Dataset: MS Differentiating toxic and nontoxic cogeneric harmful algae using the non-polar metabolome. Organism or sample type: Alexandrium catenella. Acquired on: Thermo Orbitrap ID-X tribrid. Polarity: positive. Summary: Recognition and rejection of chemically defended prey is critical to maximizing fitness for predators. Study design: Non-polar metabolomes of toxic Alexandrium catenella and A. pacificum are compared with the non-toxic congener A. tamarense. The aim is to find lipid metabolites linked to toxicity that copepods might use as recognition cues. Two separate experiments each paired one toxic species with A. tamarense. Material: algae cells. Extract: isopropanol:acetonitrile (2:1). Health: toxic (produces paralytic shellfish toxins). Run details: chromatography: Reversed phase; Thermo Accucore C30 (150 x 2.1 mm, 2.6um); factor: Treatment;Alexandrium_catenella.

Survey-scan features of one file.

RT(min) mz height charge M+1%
11.75 799.679 5.0e5 1 57
11.75 436.342 4.8e5 1 40
11.75 910.714 4.7e5 1 51
11.75 866.724 4.7e5 1 53
11.75 935.696 4.6e5 - -
11.75 891.648 4.5e5 1 75
11.76 886.620 3.2e6 1 61
11.76 872.604 3.1e6 1 60
11.76 940.739 2.6e6 1 68
11.76 784.500 2.1e6 1 41
11.76 853.726 1.5e6 1 49
11.76 906.682 1.4e6 1 66
11.76 827.710 1.4e6 1 49
11.76 920.698 1.4e6 1 58
11.76 976.600 1.2e6 1 66
11.76 904.833 9.4e5 1 54
11.76 948.568 8.9e5 1 66
11.76 784.524 6.9e5 1 63
11.76 397.415 6.6e5 1 38
11.76 812.531 6.6e5 1 64
11.76 924.729 6.5e5 1 55
11.76 973.726 5.6e5 1 75
11.76 901.580 5.5e5 1 52
11.76 730.583 4.8e5 - -
11.76 663.454 4.5e5 1 34
11.77 430.914 1.5e6 1 7
11.77 498.901 1.3e6 1 10
11.77 702.864 9.0e5 1 14
11.77 634.876 8.5e5 - -
11.77 770.851 7.4e5 - -
11.78 226.951 1.9e6 - -
11.78 566.889 9.3e5 1 11
11.78 362.926 7.6e5 1 6
11.78 838.839 6.4e5 1 16
11.88 800.604 1.1e6 1 55
11.88 772.572 7.7e5 1 55
11.88 814.619 6.1e5 1 52
